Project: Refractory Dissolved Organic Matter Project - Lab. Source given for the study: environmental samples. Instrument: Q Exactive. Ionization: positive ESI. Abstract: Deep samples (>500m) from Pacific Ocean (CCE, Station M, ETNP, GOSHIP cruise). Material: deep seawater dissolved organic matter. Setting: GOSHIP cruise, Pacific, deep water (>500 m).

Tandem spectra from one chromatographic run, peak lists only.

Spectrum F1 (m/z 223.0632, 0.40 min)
#Peak m/z	RelativeIntensity
223.0610	100
177.0898	20
163.0740	19
205.0468	16
177.0526	13
52.0767	10
210.0569	8
195.0785	8
207.2384	8
147.1242	7
186.8297	7
148.8866	7
108.9801	7
79.0395	7
157.0094	7
162.7967	7
94.9010	7
111.1113	7
125.1070	7
151.0381	7
147.9913	7
58.8893	6

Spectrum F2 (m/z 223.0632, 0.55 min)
#Peak m/z	RelativeIntensity
214.9364	100
199.9274	76
217.9386	69
90.9759	64
178.9696	46
120.9797	45
163.0739	44
205.0844	39
198.9273	38
132.9970	30
105.0023	30
138.9899	28
151.0083	25
80.8830	25
109.9004	24
58.9235	24
55.0137	24
85.8758	23
135.0702	22
181.0203	22

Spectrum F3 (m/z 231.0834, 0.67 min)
#Peak m/z	RelativeIntensity
231.0831	100
114.0905	4
146.1162	3
171.0794	2
203.1056	2
185.0950	2
115.0941	2
203.0698	2
213.0922	2
203.1415	2
171.1155	2
185.1312	1
157.1001	1
213.1264	1
61.0820	1
166.1656	1
91.9416	1
135.0399	1
160.8823	1
89.8666	1
225.0498	1
176.8126	1
97.9664	1
187.8738	1
80.0768	1

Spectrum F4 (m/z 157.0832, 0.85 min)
#Peak m/z	RelativeIntensity
157.0830	100
142.0773	4
126.9554	3
129.0695	3
133.9499	3
144.9657	2
151.8714	2
130.0102	2
151.9608	2
151.9787	2
119.9887	1
61.8956	1

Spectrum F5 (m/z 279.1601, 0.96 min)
#Peak m/z	RelativeIntensity
149.0228	100
279.1575	54
233.1506	36
219.1001	32
261.1113	30
233.1164	30
173.0948	23
191.1044	18
177.0889	17
210.8240	16
261.1478	15
90.1238	14
201.1535	14

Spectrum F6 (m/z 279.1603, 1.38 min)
#Peak m/z	RelativeIntensity
149.0227	100
261.1119	37
219.1004	32
261.1476	28
219.0556	20
201.0878	19
234.9499	16
116.0928	16
57.8919	16
203.8465	16
69.9002	15

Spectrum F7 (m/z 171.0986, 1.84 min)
#Peak m/z	RelativeIntensity
171.0987	100
89.0707	6
147.9451	5
147.9685	4
156.0925	4
143.0851	3
80.8920	2
65.0284	2
153.9647	2
136.8776	2
166.0073	2
59.9515	2

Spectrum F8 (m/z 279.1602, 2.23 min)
#Peak m/z	RelativeIntensity
149.0226	100
279.1578	53
233.1166	27
191.0683	20
73.8903	17
73.9611	17
66.0143	15

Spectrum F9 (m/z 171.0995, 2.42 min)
#Peak m/z	RelativeIntensity
171.0989	100
89.0708	4
143.0848	2
156.0933	2
103.9482	2
156.2004	2
123.1617	1
109.9192	1
121.8637	1
108.0075	1
98.8709	1
67.0624	1

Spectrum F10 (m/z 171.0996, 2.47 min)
#Peak m/z	RelativeIntensity
171.0986	100
89.0703	4
143.0845	3
153.0537	3
82.9033	2
135.8710	2
147.9444	1
105.9346	1
136.9239	1
167.8182	1
106.9435	1
62.0268	1

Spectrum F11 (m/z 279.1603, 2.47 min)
#Peak m/z	RelativeIntensity
149.0227	100
198.8983	26
74.9595	25
72.0105	21
192.7859	20
253.1967	20
219.1006	19
261.1115	18
264.0853	18
233.2324	18
245.0171	18
275.1992	18
273.0532	17
58.0543	17
149.1619	17
57.0634	17

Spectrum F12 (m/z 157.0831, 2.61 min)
#Peak m/z	RelativeIntensity
157.0828	100
144.9654	4
133.9496	4
126.9550	3
133.9743	3
115.9638	2
142.0778	2
151.9606	2
92.0539	2
97.0647	1
111.9433	1
105.8566	1

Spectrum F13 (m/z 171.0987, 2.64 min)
#Peak m/z	RelativeIntensity
171.0985	100
89.0704	3
156.0920	2
147.9440	2
72.0440	2
150.8240	1
63.0010	1
101.8500	1
144.1873	1
65.0311	1

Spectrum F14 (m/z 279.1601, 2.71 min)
#Peak m/z	RelativeIntensity
149.0222	100
279.1586	45
261.1473	24
219.0999	16
92.9146	15
131.9160	15
174.8768	15
180.0724	15
131.0874	14
223.2698	14
236.2808	13
174.9019	13
90.9217	12

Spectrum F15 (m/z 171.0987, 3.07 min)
#Peak m/z	RelativeIntensity
171.0985	100
89.0704	3
150.8620	1
147.9443	1
164.1284	1
143.0851	1
83.9925	1
63.0191	1
105.8720	1
91.8978	1

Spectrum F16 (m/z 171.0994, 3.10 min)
#Peak m/z	RelativeIntensity
171.0984	100
89.0706	2
143.0852	2
156.0924	1
161.1471	1
167.0464	1
99.9073	1
87.0049	1
96.9781	1

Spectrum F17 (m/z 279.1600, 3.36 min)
#Peak m/z	RelativeIntensity
149.0226	100
219.1008	33
163.1100	20
222.9516	19
112.0739	19
87.9181	19
85.8951	18
243.1389	18
64.0066	17
70.9111	17
164.9402	16
113.1180	15
124.1598	15
77.9614	15

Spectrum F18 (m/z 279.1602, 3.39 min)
#Peak m/z	RelativeIntensity
149.0228	100
219.1004	32
250.7725	22
205.7913	22
153.1264	20
57.9815	20
53.9394	20
81.0480	20
200.2436	20
141.1137	19
173.0943	19

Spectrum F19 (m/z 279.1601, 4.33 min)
#Peak m/z	RelativeIntensity
149.0225	100
279.1597	94
261.1511	45
219.1375	25
262.0004	24
85.0158	24
248.8590	23
198.8917	22
200.8125	22
173.1153	21
194.8241	20
62.9567	19

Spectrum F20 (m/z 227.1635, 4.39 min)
#Peak m/z	RelativeIntensity
209.1639	100
100.1108	28
114.0899	22
199.1096	21
96.0796	12
113.1056	9
212.0373	8
146.0308	8
52.0591	8

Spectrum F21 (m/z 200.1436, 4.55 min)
#Peak m/z	RelativeIntensity
200.1426	100
95.8821	1
194.9410	1
110.8764	1
50.0358	1
181.0348	1
54.8947	1
55.9562	1

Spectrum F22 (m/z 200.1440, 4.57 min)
#Peak m/z	RelativeIntensity
200.1425	100
171.1022	1
53.9441	1
113.0998	1
75.8776	1
186.1092	1
156.8706	1

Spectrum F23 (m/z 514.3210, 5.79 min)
#Peak m/z	RelativeIntensity
215.1270	100
259.1535	21
303.1791	16
133.0849	5
89.0588	5
347.2036	4

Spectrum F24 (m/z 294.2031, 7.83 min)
#Peak m/z	RelativeIntensity
294.2007	100
238.0360	9
276.2407	7
101.1266	7
77.9568	7
77.9921	7
126.9385	6
153.9593	6
67.9074	6
89.0158	5

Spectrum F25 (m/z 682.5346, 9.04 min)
#Peak m/z	RelativeIntensity
210.1844	100
227.2108	75
226.1791	11
209.1994	9
213.1941	9
417.3469	8
421.3427	8
422.3270	8
196.1670	8
466.1381	6
151.8541	5
228.1939	5
121.8993	5
435.3557	5
503.1686	5
467.8398	5
439.3543	5
101.9389	4
113.9964	4
222.0903	4
113.1296	4
392.0852	4
628.4243	4
130.9784	4
60.0306	4

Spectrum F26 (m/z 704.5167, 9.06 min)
#Peak m/z	RelativeIntensity
704.5142	100
461.3328	25
475.3500	11
513.8069	5
141.0202	4
536.0117	4
131.1339	4
150.1322	4
135.1747	4
271.0651	4
442.1753	4
233.0982	3

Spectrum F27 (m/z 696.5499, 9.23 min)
#Peak m/z	RelativeIntensity
210.1844	100
227.2109	70
226.1798	13
435.3590	13
417.3454	10
453.3668	10
436.3416	8
209.1994	8
418.3304	6
228.1942	4
245.1722	4
607.9918	3
668.8188	3
562.6197	2
181.9261	2
380.9718	2
209.8616	2
600.1783	2
125.8767	2
339.2003	2
341.1773	2
206.2059	2
688.4686	2
481.8601	2
351.8741	2
189.8987	2
75.0500	2
158.0497	2
71.0662	2
319.2941	2

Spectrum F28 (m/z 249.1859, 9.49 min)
#Peak m/z	RelativeIntensity
249.1849	100
193.1215	36
138.1475	2
209.1169	2
149.1927	2
98.0955	2
56.8941	2
123.1569	2
58.8873	2

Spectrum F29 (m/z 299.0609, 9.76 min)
#Peak m/z	RelativeIntensity
281.1513	100
257.1155	39
189.7872	36
253.1586	25
278.1667	24
267.1008	24
127.0982	24
159.9545	23
208.1842	23
69.0362	20
62.0550	20

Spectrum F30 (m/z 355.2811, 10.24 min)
#Peak m/z	RelativeIntensity
355.2822	100
355.2454	36
355.1910	1
355.2154	1
355.1621	1
355.1797	1

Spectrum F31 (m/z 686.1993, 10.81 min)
#Peak m/z	RelativeIntensity
361.0244	100
359.0266	89
360.0273	49
239.0938	47
91.0567	41
167.0545	34
357.0665	29
355.0683	25
225.0419	22
299.0601	21
241.0905	16
240.0949	15
356.0685	15
301.0576	14
431.0841	13
114.0725	11
227.0404	11
300.0612	10
226.0421	9
149.0442	9
223.0629	8
420.9908	8
285.0081	8
221.0827	7
375.0773	7
169.0510	7
168.0537	6
287.0103	6
373.0794	5
303.0190	5
227.0215	5
429.0863	5
418.9957	5
430.0896	4
341.0208	4
343.0174	4

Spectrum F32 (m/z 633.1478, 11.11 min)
#Peak m/z	RelativeIntensity
266.1714	100
633.1465	85
406.2909	77
250.1765	57
248.1610	43
390.2974	13
475.3499	9
278.2080	2

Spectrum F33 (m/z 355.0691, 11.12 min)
#Peak m/z	RelativeIntensity
91.0567	100
355.0691	80
285.0083	78
303.0189	50
268.9769	34
286.9876	28
114.0727	27
73.0462	8
304.9983	6
109.0671	4
93.0353	3
266.9984	3
339.0386	3
133.1026	2

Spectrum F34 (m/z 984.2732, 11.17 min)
#Peak m/z	RelativeIntensity
299.0603	100
239.0938	83
167.0547	77
361.0247	74
301.0581	66
300.0610	58
359.0264	58
360.0273	46
225.0417	46
241.0903	36
357.0660	33
91.0565	29
355.0692	29
362.0239	29
240.0950	28
356.0708	20
149.0437	19
226.0420	19
302.0586	18
169.0519	16
227.0405	15
221.0841	15
168.0551	15
358.0687	13
346.9752	13
363.0258	13
285.0108	11
114.0725	11
303.0563	11
303.0205	11
344.9784	10
417.0358	10
373.0796	8
223.0819	7
419.9973	7
151.0412	7

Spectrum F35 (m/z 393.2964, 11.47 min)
#Peak m/z	RelativeIntensity
393.2916	100
281.1711	9
77.0668	3
384.0003	3
200.0934	2
257.1278	2
318.9829	2
134.1606	2
56.9715	2

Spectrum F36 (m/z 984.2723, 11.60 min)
#Peak m/z	RelativeIntensity
299.0605	100
167.0548	81
361.0247	80
239.0941	77
301.0574	65
359.0270	62
300.0614	49
225.0426	47
360.0277	46
241.0915	38
240.0949	35
91.0568	31
362.0249	29
169.0513	25
357.0659	24
149.0440	22
355.0684	21
226.0429	21
302.0569	19
356.0714	18
227.0401	18
168.0553	18
363.0244	13
285.0104	12
344.9778	12
346.9757	11
375.0764	10
415.0358	10
417.0373	10
227.0210	10
358.0701	10
221.0841	9
114.0731	9
418.9975	8
345.9777	8
359.0650	8

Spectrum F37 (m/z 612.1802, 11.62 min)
#Peak m/z	RelativeIntensity
357.0666	100
239.0941	69
355.0687	62
91.0568	59
299.0607	50
301.0582	42
356.0692	40
167.0548	40
241.0910	34
285.0083	27
420.9916	26
375.0775	23
240.0948	22
300.0613	22
114.0728	20
287.0094	20
303.0190	18
305.0179	15
286.0088	15
268.9771	14
149.0441	13
221.0834	12
373.0787	11
346.9726	11
417.0330	10
270.9746	10
169.0512	9
418.9933	8
304.0197	8
288.9849	8
374.0786	8
419.9954	8
93.0537	7
168.0551	6
225.0424	6
269.9776	6

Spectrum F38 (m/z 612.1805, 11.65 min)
#Peak m/z	RelativeIntensity
357.0662	100
355.0681	62
239.0938	57
91.0567	41
356.0689	41
299.0603	36
301.0578	35
167.0546	29
241.0908	24
375.0768	20
285.0080	20
420.9912	20
300.0610	18
240.0945	18
287.0096	12
373.0779	12
303.0187	12
114.0727	11
417.0326	10
305.0177	10
268.9769	9
221.0831	9
149.0440	9
374.0790	8
286.0088	8
346.9724	7
270.9738	7
169.0511	6
418.9926	6
304.0191	6
288.9854	6
419.9935	5
344.9749	5
168.0547	5
93.0534	4
223.0788	4

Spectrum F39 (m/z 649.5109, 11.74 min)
#Peak m/z	RelativeIntensity
491.3801	100
447.3542	99
475.3484	88
307.1978	86
335.2297	65
291.2032	40
419.3228	24
363.2597	24
507.3764	22
321.2140	18
349.2435	18
264.1928	17
405.3068	17
377.2738	16
431.3568	16
391.2958	15
220.1673	15
234.1841	13
461.3758	12
603.5151	11
249.1936	9
459.3591	9
463.3864	6
266.1728	5
250.1774	5
145.0339	5
336.7949	5
448.9728	4
433.3406	4
332.8025	4
410.0119	4
50.9042	4
113.9648	4
592.9240	4
261.0937	4
152.9772	4

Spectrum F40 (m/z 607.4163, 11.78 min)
#Peak m/z	RelativeIntensity
607.4153	100
295.1867	58
335.2176	28
313.2366	16
495.2668	5
481.2715	5
439.2027	3
